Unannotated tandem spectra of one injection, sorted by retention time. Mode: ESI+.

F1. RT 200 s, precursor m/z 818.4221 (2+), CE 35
(472.2515;70);(571.2870;38);(642.4019;44);(665.9331;141);(680.0074;449);(687.9333;47);(722.4019;84);(736.5651;541);(744.2851;58);(778.0408;453);(786.5984;999);(800.5649;55);(801.2527;171);(808.4191;46);(994.4860;58);(1065.3820;145);(1066.4279;55);(1164.4399;334);(1165.5764;125);(1221.5255;104);(1222.6357;65);(1358.6083;58)

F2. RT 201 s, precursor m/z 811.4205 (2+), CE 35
(666.1719;144);(666.9498;50);(680.2465;464);(680.9819;141);(723.0374;167);(727.7266;41);(728.4357;33);(736.7526;999);(737.4669;333);(788.4844;225);(793.2122;45);(793.8969;81);(802.1060;46);(994.4306;35);(995.5355;61);(1065.5127;42);(1066.4396;49);(1164.5416;94);(1165.5183;192);(1166.5194;52);(1221.5459;33);(1222.4868;90)

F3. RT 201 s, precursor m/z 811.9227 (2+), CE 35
(666.6408;157);(680.1365;157);(680.8914;455);(723.2798;153);(728.4029;66);(736.6569;310);(737.4454;999);(788.9653;289);(794.0219;101);(794.9365;34);(802.4623;37);(995.4900;32);(1066.4902;31);(1067.4944;37);(1164.5275;64);(1165.6060;120);(1166.5532;126);(1167.5660;34);(1222.6569;40);(1223.5410;52)

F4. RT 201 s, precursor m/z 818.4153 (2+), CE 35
(472.2361;58);(665.9630;110);(679.7443;294);(680.4728;277);(722.7053;107);(736.2586;406);(736.9742;293);(744.2573;90);(744.9091;70);(777.7657;368);(778.5023;230);(786.6370;999);(787.4877;141);(801.1375;180);(994.3916;106);(1065.4540;152);(1066.4709;84);(1164.4780;363);(1165.5040;194);(1221.5774;108);(1222.4834;64);(1358.4799;62)

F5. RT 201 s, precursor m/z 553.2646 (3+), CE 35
(425.7025;234);(457.0659;291);(481.0846;216);(527.5877;240);(529.5186;242);(532.3724;372);(533.5979;349);(538.4930;254);(542.0020;566);(575.2402;278);(576.1241;273);(621.7103;268);(632.0058;929);(676.2947;373);(677.0582;320);(681.6824;257);(690.3065;853);(691.0399;999);(701.5051;254);(732.8027;214);(733.6694;220);(747.1037;272)

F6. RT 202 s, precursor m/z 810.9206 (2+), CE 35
(666.0522;108);(680.0794;483);(680.9579;55);(722.6541;133);(727.7122;47);(736.5991;999);(737.4415;70);(788.1182;172);(789.0073;32);(793.0434;62);(793.8874;48);(801.6827;39);(994.4755;49);(1065.4269;76);(1066.5327;41);(1164.5710;157);(1165.5809;87);(1221.4583;59);(1222.5079;53)

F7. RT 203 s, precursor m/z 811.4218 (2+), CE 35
(666.1591;104);(666.9290;32);(680.1988;398);(680.9646;103);(722.7455;88);(728.0121;50);(736.8426;999);(788.2352;135);(789.0508;58);(793.5471;103);(1065.4763;35);(1066.4938;45);(1164.5315;87);(1165.4968;142);(1166.5151;41);(1222.5935;55)

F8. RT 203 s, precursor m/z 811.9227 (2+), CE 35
(666.2514;60);(667.0082;97);(680.1452;254);(680.9921;511);(722.8455;90);(723.5946;109);(728.3624;45);(736.8461;641);(737.5884;999);(738.5091;37);(788.9481;255);(794.0998;114);(794.9896;44);(802.5725;50);(995.3987;39);(1066.3618;51);(1067.4954;54);(1164.6423;85);(1165.5770;102);(1166.5435;198);(1222.4900;38);(1223.6278;83)

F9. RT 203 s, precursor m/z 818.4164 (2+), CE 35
(472.3032;47);(571.2545;54);(642.2348;57);(665.9911;225);(680.0348;501);(687.8160;56);(722.5778;144);(736.5345;566);(744.3234;121);(744.9691;50);(777.3577;91);(778.0827;422);(786.5347;999);(801.0081;182);(994.5060;96);(1065.4065;186);(1066.5427;73);(1164.5236;399);(1165.6276;150);(1221.4519;110);(1222.6086;87);(1358.6908;72)

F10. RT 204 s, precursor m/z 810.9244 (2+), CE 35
(308.2380;46);(666.0071;220);(679.8145;559);(680.4692;439);(722.3410;154);(723.0154;95);(727.7834;45);(736.3599;999);(737.0193;842);(779.4514;38);(787.9304;262);(788.7570;117);(792.8356;37);(793.4893;119);(994.3387;73);(1065.4692;138);(1066.5868;67);(1164.4854;273);(1165.5487;167);(1166.5835;43);(1221.5784;148);(1222.5867;65)

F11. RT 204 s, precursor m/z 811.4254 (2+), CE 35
(666.2368;75);(666.9352;44);(679.7405;73);(680.5026;394);(681.4976;33);(723.0412;124);(728.4556;38);(736.9542;999);(737.9671;51);(788.5361;175);(793.6170;58);(802.3243;43);(1065.3365;33);(1066.4525;61);(1164.4878;63);(1165.4973;144);(1166.4880;39);(1222.5812;72)

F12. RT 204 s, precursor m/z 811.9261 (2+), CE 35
(666.1021;50);(666.9100;85);(679.8843;48);(680.7993;407);(722.7961;45);(723.5451;101);(728.6990;30);(737.1505;999);(737.9724;213);(788.8271;177);(789.5150;63);(794.2059;125);(1066.5812;42);(1067.4828;47);(1164.4561;34);(1165.5581;87);(1166.5067;143);(1223.5636;65)

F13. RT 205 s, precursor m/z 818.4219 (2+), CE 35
(472.2204;92);(642.3328;83);(665.7927;162);(666.4534;97);(680.0111;619);(687.6575;73);(722.6022;143);(736.5744;899);(744.2888;135);(744.9385;59);(777.9632;635);(786.6196;999);(800.9877;191);(802.0790;64);(808.3738;77);(994.3826;124);(1065.4309;225);(1164.5178;485);(1165.5234;206);(1221.4731;125);(1222.6548;81);(1359.5510;62)

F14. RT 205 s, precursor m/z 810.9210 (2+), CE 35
(308.2708;41);(666.0389;118);(666.7475;36);(680.0062;570);(680.9969;80);(722.5040;163);(728.0679;50);(736.5380;999);(737.4054;165);(788.0444;186);(789.0298;32);(793.0848;65);(994.5707;35);(1065.4501;85);(1066.5057;45);(1164.5496;190);(1165.5342;118);(1221.6665;102);(1222.6443;32)

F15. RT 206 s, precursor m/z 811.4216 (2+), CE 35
(666.2171;118);(667.1197;33);(680.3880;501);(681.4678;31);(722.9171;164);(736.3292;110);(737.0331;999);(788.5073;198);(793.6845;93);(1066.4653;60);(1164.4353;42);(1165.5493;175);(1166.5021;33);(1222.6089;71)

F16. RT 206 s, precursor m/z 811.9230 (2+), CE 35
(666.7637;169);(680.1534;221);(680.9881;379);(723.2981;163);(724.0193;31);(728.1413;46);(728.9898;38);(736.5915;271);(737.4984;999);(738.5358;36);(788.9830;252);(794.1765;115);(802.5907;63);(1065.4453;43);(1066.4469;42);(1067.3889;60);(1164.5989;67);(1165.5342;104);(1166.4990;162);(1222.5905;55);(1223.5494;68)

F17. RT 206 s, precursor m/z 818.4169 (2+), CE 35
(439.9656;66);(472.2709;98);(665.9872;190);(679.8293;402);(680.4506;152);(722.6017;215);(736.2882;429);(736.9263;277);(744.1869;65);(744.9981;78);(778.0263;657);(786.5908;999);(801.0547;183);(808.4999;61);(994.3996;73);(1065.3691;186);(1164.4666;400);(1165.5372;217);(1221.4827;136);(1222.5172;84);(1358.6012;110);(1359.7406;68)

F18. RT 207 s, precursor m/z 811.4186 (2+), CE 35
(666.2377;137);(666.8983;34);(680.3784;693);(681.3987;58);(722.9374;163);(727.7377;43);(728.5560;53);(736.7817;999);(737.4850;390);(788.3528;151);(789.1149;81);(793.5959;91);(794.4528;36);(995.4409;39);(1065.4760;39);(1066.4880;58);(1164.6360;83);(1165.5701;215);(1166.5767;62);(1221.5035;37);(1222.5784;66);(1223.5239;32)

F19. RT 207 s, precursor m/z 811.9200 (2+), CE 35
(666.6418;191);(680.2685;253);(680.9771;431);(722.8243;42);(723.5652;132);(728.6823;55);(736.7288;435);(737.4836;999);(788.8216;194);(789.4714;79);(794.1371;124);(795.0445;38);(802.5656;41);(1066.4440;60);(1067.4817;61);(1164.4983;46);(1165.4790;117);(1166.5625;162);(1167.5366;37);(1221.5693;37);(1222.4819;49);(1223.4932;84)

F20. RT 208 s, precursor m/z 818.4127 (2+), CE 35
(441.9288;40);(472.3168;77);(666.0069;125);(679.9885;512);(688.0613;47);(722.6607;170);(736.4908;655);(744.3031;80);(777.8498;299);(778.5651;153);(786.5870;999);(801.0710;160);(808.4359;64);(994.4229;108);(1065.4292;161);(1066.5199;54);(1164.5215;390);(1165.6079;178);(1221.5195;137);(1222.5049;74);(1358.4963;61);(1359.6584;41)

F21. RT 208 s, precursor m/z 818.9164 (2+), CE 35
(666.1413;134);(680.0504;620);(681.0501;91);(688.0832;80);(722.6258;126);(736.5326;671);(737.4745;91);(744.3453;116);(745.0217;76);(777.8502;355);(778.5443;177);(786.6973;999);(787.5715;94);(800.7751;110);(801.5101;127);(994.3943;121);(1065.4305;135);(1066.4319;92);(1164.5258;405);(1165.5023;193);(1221.5425;158);(1358.4515;90)

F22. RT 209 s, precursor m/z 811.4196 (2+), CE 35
(666.4333;122);(680.2153;538);(680.9704;139);(722.7951;123);(728.1003;46);(736.7786;999);(737.4705;344);(788.3699;206);(789.2020;67);(793.2894;66);(793.9603;76);(802.1125;43);(995.4435;41);(1065.3784;56);(1066.4556;66);(1067.5470;30);(1164.5112;80);(1165.5538;175);(1166.5455;53);(1221.5839;38);(1222.5121;75)

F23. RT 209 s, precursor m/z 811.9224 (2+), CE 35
(665.9977;48);(666.8149;79);(680.3226;243);(681.0273;265);(722.8761;54);(723.5380;78);(728.2863;45);(737.1865;999);(737.9693;170);(788.8398;215);(789.5032;32);(794.1097;70);(794.7890;32);(802.4839;47);(1066.4106;42);(1067.4320;33);(1164.4155;52);(1165.5333;110);(1166.4597;138);(1167.5419;34);(1222.5352;37);(1223.4807;57)

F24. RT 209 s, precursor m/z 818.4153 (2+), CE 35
(442.0101;63);(472.2892;77);(665.8156;130);(680.0445;595);(687.8278;73);(722.6055;146);(727.6215;94);(736.3260;531);(736.9660;238);(744.6535;93);(777.8353;508);(778.4556;165);(786.6050;999);(800.7231;96);(801.4620;153);(994.3719;110);(1065.4072;165);(1164.5482;469);(1165.6211;231);(1221.4846;127);(1222.4735;73);(1358.4774;89)

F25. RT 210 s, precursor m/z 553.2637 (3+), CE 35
(426.0148;413);(457.0580;413);(460.9723;259);(481.1248;254);(481.8410;183);(519.5245;186);(527.9145;173);(529.5797;222);(532.2646;253);(533.5663;382);(538.5078;315);(541.7837;561);(575.4533;694);(622.4847;188);(631.3123;180);(632.0630;972);(676.5443;422);(681.5848;248);(690.3305;999);(690.9936;799);(701.5435;327);(733.0056;406)

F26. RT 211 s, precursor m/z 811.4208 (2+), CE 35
(666.2134;112);(680.2208;448);(680.9697;112);(722.7336;126);(723.4918;61);(728.0527;70);(736.8063;999);(737.5162;223);(788.4345;215);(793.2928;52);(794.1112;68);(802.0105;45);(994.4961;33);(995.3704;38);(1065.4114;44);(1066.5195;53);(1164.5625;85);(1165.5459;157);(1166.5769;43);(1221.4596;39);(1222.5011;80)

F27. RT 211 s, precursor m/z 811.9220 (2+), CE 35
(666.2162;34);(666.8881;97);(680.1959;147);(680.9641;374);(723.2646;132);(724.1248;31);(728.2135;33);(737.1310;999);(737.9467;212);(788.9708;203);(794.3382;124);(996.5706;33);(1066.5448;38);(1067.5769;49);(1164.4995;57);(1165.5370;111);(1166.5314;160);(1222.4752;41);(1223.4993;47)

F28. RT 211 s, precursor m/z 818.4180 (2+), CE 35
(472.2307;72);(665.9211;180);(679.7806;380);(680.3989;203);(687.9162;82);(722.4817;100);(736.2610;536);(736.8967;226);(744.2098;145);(777.9899;586);(786.5779;999);(800.6838;93);(801.5727;125);(994.4194;123);(1065.4414;147);(1066.4465;75);(1164.4851;438);(1165.5596;188);(1221.5176;159);(1222.6310;64);(1358.4965;91);(1359.6492;54)

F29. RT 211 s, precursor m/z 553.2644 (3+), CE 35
(425.9863;234);(451.4064;270);(457.2549;308);(460.6187;152);(468.2550;182);(481.1434;164);(529.4926;212);(532.1855;224);(533.9090;266);(538.5307;210);(541.7776;443);(542.4597;184);(575.4843;497);(622.0331;308);(632.0237;768);(676.5580;413);(681.8694;274);(690.3620;999);(691.0656;721);(701.5749;380);(733.1028;376);(747.0866;153)

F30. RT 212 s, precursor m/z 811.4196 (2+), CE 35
(666.2999;114);(667.0586;59);(680.2788;526);(681.0518;197);(722.6911;136);(723.5355;72);(727.8016;47);(736.7582;999);(737.5038;362);(788.5355;200);(789.4044;43);(793.5439;75);(794.2901;44);(802.4780;41);(995.4891;43);(1066.5083;70);(1164.3403;80);(1165.4624;249);(1166.5094;55);(1221.5289;40);(1222.5099;104);(1223.5371;48)

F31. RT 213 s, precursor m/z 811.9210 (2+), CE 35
(666.7480;134);(680.1874;244);(680.9210;489);(723.5217;145);(728.2200;51);(728.8609;37);(736.6605;364);(737.4449;999);(738.5793;51);(788.7944;153);(789.4732;71);(794.1037;92);(802.5522;49);(995.4316;37);(1066.4399;60);(1067.4507;55);(1164.4482;53);(1165.5576;129);(1166.4773;146);(1167.5052;49);(1222.5757;45);(1223.5233;65)

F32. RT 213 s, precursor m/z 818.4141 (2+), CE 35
(442.1077;64);(472.3196;81);(665.9875;136);(680.0364;508);(687.7366;59);(722.5838;210);(736.3228;460);(737.0018;257);(744.5596;156);(778.0450;668);(786.5557;999);(800.7916;81);(801.5795;125);(994.4584;64);(1065.0154;49);(1065.6445;153);(1066.6956;53);(1164.5101;453);(1165.6162;198);(1221.4668;126);(1222.5039;87);(1358.5404;68)

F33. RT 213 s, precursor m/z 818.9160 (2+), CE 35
(472.3329;127);(665.8306;139);(666.7215;143);(679.7595;432);(680.5422;506);(688.0812;126);(722.4396;129);(736.3002;744);(737.1277;467);(744.6949;274);(778.0078;788);(786.3403;946);(787.0778;999);(800.9378;134);(801.6900;171);(994.4166;135);(1065.4364;212);(1066.5217;184);(1164.5276;573);(1165.5372;368);(1221.4900;157);(1222.5833;165)

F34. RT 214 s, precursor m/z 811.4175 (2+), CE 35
(666.3077;146);(680.2922;427);(680.8965;137);(722.9355;140);(728.0872;44);(736.7689;999);(737.3981;252);(738.0235;30);(788.4265;128);(789.0671;63);(793.6811;106);(1065.4392;30);(1066.4396;64);(1164.4919;60);(1165.5623;186);(1166.5167;52);(1222.5608;94)

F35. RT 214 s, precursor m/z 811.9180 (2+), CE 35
(666.1606;63);(666.9789;103);(680.1686;196);(680.9440;412);(723.3793;157);(728.8723;41);(736.6721;262);(737.4562;999);(789.0287;203);(794.1343;97);(802.4066;37);(1066.6064;56);(1067.4982;58);(1164.5150;54);(1165.5635;109);(1166.5322;150);(1222.5709;51);(1223.5171;62)

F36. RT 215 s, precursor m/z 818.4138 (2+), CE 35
(439.9961;78);(472.2606;91);(571.2794;98);(665.9197;270);(680.0300;868);(688.1184;106);(722.5756;247);(736.5236;999);(744.4704;199);(777.8229;625);(778.4565;170);(786.3344;974);(786.9743;553);(801.0552;281);(808.5533;80);(994.4526;144);(1065.4856;274);(1164.5193;625);(1165.6138;240);(1221.4912;231);(1222.4641;97);(1358.6455;130)

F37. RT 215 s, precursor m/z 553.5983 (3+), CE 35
(426.0114;340);(451.3277;209);(457.0310;396);(481.0292;209);(519.7206;193);(532.1638;326);(533.4368;284);(541.9201;734);(575.3562;369);(576.1362;200);(621.9111;403);(631.8751;560);(632.6879;316);(676.3659;341);(677.0878;273);(680.4689;178);(681.8752;296);(690.3137;887);(691.0403;999);(701.5823;420);(732.8605;309);(746.9607;310)

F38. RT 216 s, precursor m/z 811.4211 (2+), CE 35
(665.7746;33);(666.5680;114);(680.3891;462);(681.4623;44);(723.1351;118);(728.0991;66);(736.9551;999);(737.9809;40);(788.5231;165);(793.4033;32);(794.3036;48);(802.2171;37);(995.3463;30);(1066.5176;47);(1164.5386;69);(1165.4958;107);(1166.5779;48);(1221.6079;30);(1222.5549;57)

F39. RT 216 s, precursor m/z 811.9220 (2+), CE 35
(666.6273;228);(680.2725;414);(681.0847;390);(722.7346;39);(723.5374;145);(728.2541;89);(728.9730;49);(736.6532;365);(737.3211;999);(738.0419;241);(788.9683;312);(794.1501;99);(794.8704;43);(802.4174;48);(1066.4592;83);(1067.4468;69);(1164.4492;73);(1165.4917;116);(1166.4734;138);(1167.4967;59);(1222.6254;43);(1223.5669;74)

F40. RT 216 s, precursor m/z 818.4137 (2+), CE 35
(472.2330;64);(571.2878;53);(666.0360;104);(680.0560;466);(681.0964;54);(722.6988;82);(736.5328;637);(744.9678;66);(777.8161;244);(778.4651;218);(786.6238;999);(787.5044;73);(801.1119;181);(802.0252;83);(808.4807;53);(994.4072;95);(1065.3896;110);(1066.4525;66);(1164.4874;316);(1165.5499;239);(1221.5280;107);(1359.6110;51)

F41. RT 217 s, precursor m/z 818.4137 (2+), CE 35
(472.3480;120);(571.3528;58);(665.9790;129);(679.9913;566);(687.9799;70);(722.3643;68);(727.5635;69);(736.2750;498);(736.9078;235);(744.5959;112);(777.8096;381);(778.4402;175);(786.5837;999);(801.1411;167);(994.4149;115);(1065.4752;202);(1066.5690;70);(1164.5312;452);(1165.6113;188);(1221.3914;168);(1222.5250;76);(1358.5500;68)

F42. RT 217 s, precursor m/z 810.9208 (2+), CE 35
(666.0316;110);(680.0025;583);(680.8365;57);(722.5153;110);(727.5410;30);(736.5391;999);(737.3992;146);(788.0009;160);(792.9792;40);(793.9501;52);(994.4177;35);(1065.4753;64);(1164.4548;158);(1165.4845;118);(1221.5055;45);(1222.5121;51)

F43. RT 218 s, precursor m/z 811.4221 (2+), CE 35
(666.4484;128);(679.8021;100);(680.4837;432);(722.9876;131);(727.8640;33);(728.6011;40);(736.9438;999);(737.9332;38);(788.5178;228);(793.6099;84);(794.3913;35);(801.9996;38);(1065.3706;31);(1066.5575;51);(1164.5950;56);(1165.5823;156);(1166.5944;41);(1222.5160;51)

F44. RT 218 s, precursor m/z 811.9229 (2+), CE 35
(665.8823;46);(666.8577;139);(680.0820;263);(680.9000;538);(722.6484;37);(723.5038;192);(728.5754;81);(736.9191;729);(737.5667;999);(738.4446;44);(788.9888;311);(794.1343;124);(803.0085;41);(994.4592;34);(1066.4741;82);(1067.5303;69);(1164.6577;74);(1165.5474;136);(1166.5332;210);(1167.5520;42);(1222.3943;40);(1223.5212;106)

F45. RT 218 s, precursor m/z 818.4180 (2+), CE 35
(472.2548;102);(571.4005;73);(666.0621;225);(680.0158;572);(722.5912;201);(736.5273;751);(737.4327;137);(744.5862;180);(777.7698;336);(778.3718;225);(786.6208;999);(787.4639;145);(801.1428;196);(994.3344;95);(995.4710;101);(1065.4039;189);(1066.4219;94);(1164.4532;435);(1165.4915;209);(1221.4833;123);(1222.5813;72);(1358.5630;78)

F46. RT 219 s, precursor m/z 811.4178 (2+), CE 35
(666.2699;76);(667.1260;30);(679.8251;56);(680.4931;408);(723.0403;129);(727.7701;33);(736.9509;999);(738.0500;30);(788.5255;179);(793.6807;71);(802.0247;39);(1066.5220;58);(1164.3877;56);(1165.5410;150);(1166.4814;49);(1222.4774;78);(1223.4346;36)

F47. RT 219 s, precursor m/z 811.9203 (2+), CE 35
(666.7740;117);(680.2092;261);(680.9279;385);(722.6737;45);(723.4761;118);(728.6447;66);(736.6863;266);(737.4241;999);(738.5003;31);(788.9605;240);(793.7953;43);(794.4863;92);(996.5075;32);(1066.4790;74);(1067.4000;64);(1164.6613;54);(1165.6831;96);(1166.5247;147);(1167.4731;43);(1222.5964;39);(1223.5818;69)

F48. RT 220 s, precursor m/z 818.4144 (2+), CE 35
(472.2418;96);(571.3539;66);(665.8166;84);(680.0062;412);(687.6546;68);(722.3566;69);(736.5602;615);(744.1928;102);(744.8660;48);(764.2370;57);(777.8149;321);(778.4593;171);(786.5636;999);(801.0643;193);(994.3728;81);(1065.4215;171);(1066.5027;97);(1164.4977;360);(1165.6390;123);(1221.4938;110);(1222.6007;70);(1358.6034;86)

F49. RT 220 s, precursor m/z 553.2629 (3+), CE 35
(426.0265;200);(451.4747;109);(457.2747;238);(466.4196;148);(468.1797;135);(481.2733;205);(504.5071;125);(532.1388;202);(533.3860;114);(538.4133;172);(541.7632;245);(542.5026;195);(575.4863;354);(621.7629;211);(622.5081;122);(631.9962;674);(676.5005;465);(681.6554;176);(690.5036;999);(691.4261;201);(702.1075;172);(733.0426;296)

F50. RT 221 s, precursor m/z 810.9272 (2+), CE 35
(308.2997;43);(665.7608;112);(666.5734;79);(679.7932;366);(680.4263;290);(722.5172;139);(727.6522;66);(736.5193;999);(737.3710;175);(788.0099;214);(788.8325;85);(793.1684;59);(794.0476;49);(801.6199;35);(994.4356;45);(1065.4734;85);(1164.5315;220);(1165.5186;86);(1221.5334;78);(1222.7080;49)

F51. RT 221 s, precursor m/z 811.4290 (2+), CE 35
(666.3663;187);(680.2927;541);(680.9608;168);(722.9667;174);(728.4593;42);(736.7847;999);(737.4628;367);(788.5259;263);(793.3389;78);(794.0892;55);(801.9842;53);(995.4244;42);(1065.4230;43);(1066.4486;103);(1067.5352;34);(1164.4437;77);(1165.5438;241);(1166.5413;66);(1221.5923;40);(1222.5725;92);(1223.5813;33)

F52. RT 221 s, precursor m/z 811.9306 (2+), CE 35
(666.6688;98);(667.5402;33);(680.2070;203);(680.9230;422);(723.2887;120);(724.0269;34);(728.6970;59);(736.6276;308);(737.4626;999);(738.4224;37);(788.7766;176);(789.4748;67);(794.1883;137);(802.5914;39);(1066.4750;36);(1067.4512;49);(1164.5641;37);(1165.5562;111);(1166.5430;137);(1167.4899;30);(1222.5189;38);(1223.5972;58)

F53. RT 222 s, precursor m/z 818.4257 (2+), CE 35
(472.1465;76);(666.0118;152);(679.7303;300);(680.4966;232);(688.1171;80);(722.3547;88);(736.5109;632);(737.4840;66);(744.2618;71);(745.0698;74);(777.9052;506);(778.6440;166);(786.6107;999);(787.4777;90);(801.6343;140);(994.4243;99);(1065.4712;175);(1066.4089;97);(1164.5061;341);(1165.5704;171);(1221.4746;131);(1222.5061;62)

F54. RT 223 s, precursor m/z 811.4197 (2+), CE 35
(308.2451;35);(666.2216;168);(667.0439;73);(671.5065;40);(680.2247;552);(681.0367;210);(722.7645;118);(723.4437;44);(727.5695;36);(728.5237;59);(736.7114;999);(737.4334;413);(788.4620;317);(793.2809;72);(794.0585;102);(995.3342;38);(1065.3604;40);(1066.5286;93);(1067.4034;35);(1164.5198;96);(1165.5569;240);(1222.5144;76)

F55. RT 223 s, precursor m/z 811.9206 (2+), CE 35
(665.9888;45);(666.8899;104);(680.1711;216);(680.9742;394);(722.8122;63);(723.5150;139);(728.6005;40);(736.7791;477);(737.6165;999);(788.7523;163);(789.4866;55);(794.5252;115);(802.4168;54);(803.0405;53);(1066.4692;53);(1067.4758;65);(1164.5483;58);(1165.6151;118);(1166.5530;140);(1167.5457;35);(1222.5356;48);(1223.5474;97)

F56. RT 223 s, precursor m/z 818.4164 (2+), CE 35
(472.3547;119);(571.4048;153);(665.9658;210);(680.0525;986);(687.9694;242);(722.3569;146);(736.2795;607);(737.0037;594);(744.6091;315);(777.8060;626);(778.4973;370);(786.4099;950);(787.0508;999);(801.2943;428);(994.3527;248);(1065.4244;255);(1164.4458;694);(1165.5044;331);(1166.6398;131);(1221.5343;287);(1222.5532;206);(1358.6760;115)

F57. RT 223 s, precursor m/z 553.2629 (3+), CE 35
(425.9281;176);(451.4329;155);(457.2900;131);(460.8608;108);(481.1262;179);(489.9118;110);(527.8646;157);(529.4149;125);(532.2806;175);(533.7098;174);(538.1304;106);(541.9930;354);(575.4834;402);(621.9151;275);(632.0209;517);(676.5911;306);(681.6203;171);(690.5640;999);(691.4474;131);(701.5651;214);(733.0994;251);(746.9077;131)

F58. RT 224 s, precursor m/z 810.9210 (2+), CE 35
(666.0040;139);(680.0139;434);(680.9736;74);(722.6494;133);(727.5876;45);(736.5549;999);(737.4671;113);(788.0214;171);(793.3235;102);(801.6158;41);(994.3958;32);(1065.4019;71);(1066.4191;44);(1164.4718;145);(1165.5070;101);(1221.5416;69)

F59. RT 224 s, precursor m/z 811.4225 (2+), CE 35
(665.8344;41);(666.5215;130);(680.2552;500);(680.9435;139);(723.0444;173);(727.8918;39);(728.5959;53);(736.7772;999);(737.4105;348);(738.0299;49);(788.5502;252);(793.6825;110);(802.0819;47);(995.4601;46);(1065.4348;49);(1066.4348;91);(1164.3984;84);(1165.4725;245);(1166.5060;60);(1221.6704;46);(1222.5233;64);(1223.5789;36)

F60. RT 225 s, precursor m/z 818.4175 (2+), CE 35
(441.9477;44);(472.2430;97);(571.1418;44);(642.3645;55);(665.7968;111);(679.9233;494);(687.7629;42);(722.5624;146);(736.5006;670);(744.2098;80);(777.7789;362);(778.4284;130);(786.5997;999);(801.2228;195);(808.3872;56);(994.4536;114);(1065.4391;138);(1066.6047;71);(1164.4497;348);(1165.4817;147);(1221.4294;136);(1358.6998;73)

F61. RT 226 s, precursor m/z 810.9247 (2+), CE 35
(666.0660;111);(679.8173;251);(680.4750;255);(722.6819;137);(736.5985;999);(737.4394;108);(788.0627;123);(793.2798;101);(801.5374;53);(1065.5112;67);(1066.6399;30);(1164.5824;139);(1165.5771;97);(1221.4327;72);(1222.6552;36)

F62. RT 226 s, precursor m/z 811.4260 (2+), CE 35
(666.4879;130);(679.8250;104);(680.4456;504);(681.4916;30);(722.8165;121);(723.5221;35);(728.1129;51);(736.7589;999);(737.4815;388);(788.3859;158);(789.0679;74);(793.5436;80);(794.4759;88);(802.1279;42);(1065.4409;40);(1066.5630;85);(1164.5649;86);(1165.5511;186);(1166.5441;66);(1221.6873;33);(1222.5316;73)

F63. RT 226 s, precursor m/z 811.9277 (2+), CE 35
(666.0140;56);(666.9338;150);(680.2254;262);(680.9512;410);(723.1639;162);(728.4866;65);(736.6608;331);(737.4387;999);(788.8358;205);(789.4990;85);(794.2325;95);(802.5870;48);(996.5684;33);(1065.3584;37);(1066.5417;49);(1067.4969;54);(1164.4038;51);(1165.5251;131);(1166.5494;130);(1167.6826;33);(1222.7047;52);(1223.5713;52)

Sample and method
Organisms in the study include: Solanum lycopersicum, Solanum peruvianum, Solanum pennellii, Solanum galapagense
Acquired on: LTQ-FT (Thermo Fisher Scientific)
Sample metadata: organism: Solanum pennellii; tissue: fruit; cultivar: LA0716
Study: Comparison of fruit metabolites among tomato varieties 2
